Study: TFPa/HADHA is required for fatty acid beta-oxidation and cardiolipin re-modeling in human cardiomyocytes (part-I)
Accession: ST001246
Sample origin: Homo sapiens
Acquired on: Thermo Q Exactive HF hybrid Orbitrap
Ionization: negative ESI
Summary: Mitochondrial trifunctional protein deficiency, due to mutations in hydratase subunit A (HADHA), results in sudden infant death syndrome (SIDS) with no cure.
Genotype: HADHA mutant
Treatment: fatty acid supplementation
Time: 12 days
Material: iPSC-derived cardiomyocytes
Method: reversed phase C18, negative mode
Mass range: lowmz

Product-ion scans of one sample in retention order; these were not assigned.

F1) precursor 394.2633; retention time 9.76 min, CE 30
82.996: 92
95.898: 96
162.041: 100
265.853: 85
270.068: 84
277.292: 87
298.984: 94

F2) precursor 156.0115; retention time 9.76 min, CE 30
79.980: 2
88.003: 1
92.049: 38
129.045: 1
135.125: 1
156.012: 100

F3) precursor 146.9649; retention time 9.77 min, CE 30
72.038: 90
75.555: 91
92.952: 99
128.273: 100

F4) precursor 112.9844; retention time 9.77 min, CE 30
83.177: 96
84.022: 88
90.924: 100

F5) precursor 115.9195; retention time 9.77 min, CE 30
89.013: 47
99.925: 39
115.919: 100

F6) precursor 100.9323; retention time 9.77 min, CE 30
78.903: 1
100.932: 100

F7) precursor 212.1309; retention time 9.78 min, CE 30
92.049: 30
134.027: 6
136.043: 20
141.000: 27
146.096: 42
148.112: 100
156.011: 20

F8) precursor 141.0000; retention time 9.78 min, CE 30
70.047: 75
74.919: 63
79.001: 66
86.116: 65
87.042: 79
89.081: 75
90.871: 68
94.993: 75
104.040: 71
107.063: 69
110.913: 70
112.119: 67
114.050: 79
122.059: 69
126.961: 100
133.155: 78

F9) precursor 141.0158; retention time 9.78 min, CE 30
73.986: 39
99.004: 40
135.066: 42
141.019: 100

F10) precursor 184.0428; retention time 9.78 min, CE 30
76.969: 6
78.984: 1
94.979: 3
116.034: 1
148.021: 1
164.016: 1
166.032: 14
182.027: 1
184.043: 100

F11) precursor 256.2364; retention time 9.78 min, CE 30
164.053: 1
166.032: 2
169.914: 1
184.043: 18
217.988: 1
218.007: 1
256.236: 100

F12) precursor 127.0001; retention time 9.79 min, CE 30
84.989: 100

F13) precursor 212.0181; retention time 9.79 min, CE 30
92.049: 27
134.027: 5
136.043: 21
141.000: 28
146.096: 45
148.112: 100
156.011: 17

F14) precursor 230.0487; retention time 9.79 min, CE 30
119.518: 30
164.136: 24
184.043: 61
218.065: 100

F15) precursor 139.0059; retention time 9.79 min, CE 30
96.959: 100
112.969: 4
139.006: 34

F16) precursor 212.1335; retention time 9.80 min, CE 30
92.049: 29
136.043: 26
141.000: 33
146.096: 48
148.112: 100
156.011: 23

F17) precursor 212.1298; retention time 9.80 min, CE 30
92.049: 27
136.042: 19
141.000: 33
146.096: 44
148.112: 100
156.011: 23

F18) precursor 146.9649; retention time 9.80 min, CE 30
84.376: 91
105.695: 100
106.875: 99

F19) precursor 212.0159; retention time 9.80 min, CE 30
92.049: 29
136.043: 23
141.000: 30
146.097: 48
148.112: 100
156.011: 20
212.012: 8

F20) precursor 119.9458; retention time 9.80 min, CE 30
83.341: 97
101.118: 100

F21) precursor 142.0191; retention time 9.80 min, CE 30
73.656: 62
74.203: 55
80.206: 55
91.772: 54
93.362: 58
115.029: 100

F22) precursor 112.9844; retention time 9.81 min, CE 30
76.010: 88
84.990: 100
111.247: 94

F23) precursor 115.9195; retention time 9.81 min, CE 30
89.014: 33
99.925: 10
115.920: 100

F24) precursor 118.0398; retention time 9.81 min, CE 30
71.018: 10
91.029: 50
100.925: 14
118.040: 100

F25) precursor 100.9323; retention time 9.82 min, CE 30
70.019: 1
86.988: 1
100.932: 100

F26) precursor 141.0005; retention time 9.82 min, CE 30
102.745: 100
116.796: 93
125.906: 82
126.351: 81

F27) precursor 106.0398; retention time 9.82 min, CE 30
74.593: 3
75.898: 3
106.040: 100

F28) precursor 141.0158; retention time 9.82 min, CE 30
70.018: 64
95.974: 74
141.019: 100

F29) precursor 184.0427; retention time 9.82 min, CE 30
76.969: 6
94.979: 3
148.022: 1
157.051: 1
166.032: 14
182.027: 2
184.043: 100

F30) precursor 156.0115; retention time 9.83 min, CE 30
79.980: 1
88.003: 2
92.049: 34
129.045: 2
156.011: 100

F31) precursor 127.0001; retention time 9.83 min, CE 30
84.990: 100
98.852: 92

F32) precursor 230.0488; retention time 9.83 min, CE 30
102.998: 42
184.043: 72
217.569: 100
217.589: 87

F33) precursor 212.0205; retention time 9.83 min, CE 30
92.049: 30
134.027: 6
136.042: 23
141.000: 26
146.096: 45
148.112: 100
156.012: 20

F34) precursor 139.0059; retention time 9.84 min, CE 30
71.385: 3
91.335: 4
93.603: 4
96.959: 100
139.006: 34

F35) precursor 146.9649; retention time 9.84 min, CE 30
103.861: 100
126.850: 99

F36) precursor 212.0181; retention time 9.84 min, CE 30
92.049: 33
134.027: 6
136.043: 22
141.001: 30
146.096: 46
148.112: 100
156.012: 20

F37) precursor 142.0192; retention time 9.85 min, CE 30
82.918: 100

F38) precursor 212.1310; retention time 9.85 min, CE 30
92.049: 33
136.043: 22
141.000: 30
146.096: 49
148.112: 100
156.011: 22
212.134: 6

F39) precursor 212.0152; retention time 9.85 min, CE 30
92.049: 25
134.027: 5
136.043: 24
141.000: 30
146.096: 42
148.112: 100
156.012: 20

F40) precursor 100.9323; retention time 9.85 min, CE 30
99.925: 82
100.932: 100

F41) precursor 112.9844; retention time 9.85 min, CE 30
73.507: 70
95.049: 100

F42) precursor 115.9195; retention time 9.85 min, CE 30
70.894: 10
89.013: 58
115.919: 100

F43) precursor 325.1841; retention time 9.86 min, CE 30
92.927: 1
174.955: 1
183.013: 4
188.970: 1
203.227: 1
325.184: 100

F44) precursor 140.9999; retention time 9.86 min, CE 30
89.484: 100
91.221: 100

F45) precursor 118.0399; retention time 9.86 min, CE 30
75.097: 12
91.029: 47
92.106: 12
100.925: 15
118.039: 100

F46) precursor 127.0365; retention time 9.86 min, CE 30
90.059: 100
93.391: 95
101.356: 82
109.235: 79
113.182: 87

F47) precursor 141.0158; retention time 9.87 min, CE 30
72.653: 39
79.952: 38
91.529: 41
95.368: 43
123.434: 43
132.576: 42
141.019: 100

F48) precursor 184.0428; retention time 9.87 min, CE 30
76.969: 6
94.979: 3
113.926: 1
157.051: 1
164.016: 1
166.032: 13
182.027: 3
184.043: 100

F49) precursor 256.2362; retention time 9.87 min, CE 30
71.105: 1
101.878: 1
153.197: 1
166.032: 3
184.043: 19
256.236: 100

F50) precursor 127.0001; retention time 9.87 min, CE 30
84.989: 100
85.750: 61
118.820: 61

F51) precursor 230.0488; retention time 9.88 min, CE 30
129.304: 26
178.637: 28
184.043: 60
217.569: 100

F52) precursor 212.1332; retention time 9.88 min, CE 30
92.049: 27
134.027: 6
136.043: 24
141.000: 29
146.097: 45
148.112: 100
156.011: 20

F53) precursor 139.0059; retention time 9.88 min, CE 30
87.976: 4
96.959: 100
132.997: 5
139.006: 36

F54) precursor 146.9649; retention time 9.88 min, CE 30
75.034: 78
114.045: 74
124.491: 100

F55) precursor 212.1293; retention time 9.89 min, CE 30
92.049: 30
134.027: 6
136.043: 23
141.000: 27
146.097: 50
148.112: 100
156.011: 23

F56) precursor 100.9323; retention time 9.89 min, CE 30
99.925: 75
100.932: 100

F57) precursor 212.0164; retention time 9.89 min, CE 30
92.049: 28
134.027: 6
136.043: 21
141.000: 28
146.096: 40
148.112: 100
156.012: 21

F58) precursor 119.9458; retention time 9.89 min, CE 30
74.836: 84
78.023: 100
107.271: 80
115.479: 76

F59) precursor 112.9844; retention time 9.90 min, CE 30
70.949: 64
71.029: 80
72.070: 83
75.880: 89
79.942: 84
82.064: 74
86.891: 76
100.920: 87
100.995: 84
106.863: 75
109.149: 100
109.852: 85

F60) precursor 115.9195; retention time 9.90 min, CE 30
89.013: 40
90.038: 8
99.925: 18
99.942: 7
115.919: 100

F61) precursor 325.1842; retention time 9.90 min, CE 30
92.927: 2
161.848: 1
183.011: 5
188.970: 1
281.008: 1
325.184: 100

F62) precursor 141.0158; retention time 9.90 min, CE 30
79.221: 100
94.709: 98

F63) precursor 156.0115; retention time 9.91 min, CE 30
76.017: 1
79.980: 2
88.003: 2
92.049: 39
156.012: 100

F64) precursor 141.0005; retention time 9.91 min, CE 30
78.641: 92
98.637: 100

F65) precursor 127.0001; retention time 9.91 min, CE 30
73.930: 75
74.876: 82
84.969: 92
92.030: 100
93.127: 76
93.873: 89
111.057: 80
120.043: 80

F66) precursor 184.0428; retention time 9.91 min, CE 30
76.969: 6
94.980: 3
100.893: 1
116.034: 1
121.065: 1
157.051: 1
166.032: 14
182.027: 2
184.043: 100

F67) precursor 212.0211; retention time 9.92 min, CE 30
92.049: 28
134.027: 5
136.043: 21
141.001: 27
146.096: 46
148.112: 100
156.012: 20

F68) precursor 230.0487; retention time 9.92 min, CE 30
116.101: 49
117.967: 50
184.043: 100
218.079: 86

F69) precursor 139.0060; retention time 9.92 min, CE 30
78.437: 4
78.720: 4
87.972: 5
96.959: 100
139.006: 41

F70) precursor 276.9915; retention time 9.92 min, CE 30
112.984: 72
127.000: 100
127.037: 5
141.016: 8
251.275: 4

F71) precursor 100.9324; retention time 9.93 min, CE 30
99.925: 64
100.932: 100

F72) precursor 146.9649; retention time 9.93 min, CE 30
74.128: 96
76.574: 91
76.749: 92
97.551: 99
97.650: 100

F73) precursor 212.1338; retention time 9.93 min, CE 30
92.049: 28
134.027: 7
136.043: 21
141.001: 27
146.097: 44
148.112: 100
156.011: 20

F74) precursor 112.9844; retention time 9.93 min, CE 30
93.792: 78
100.274: 100
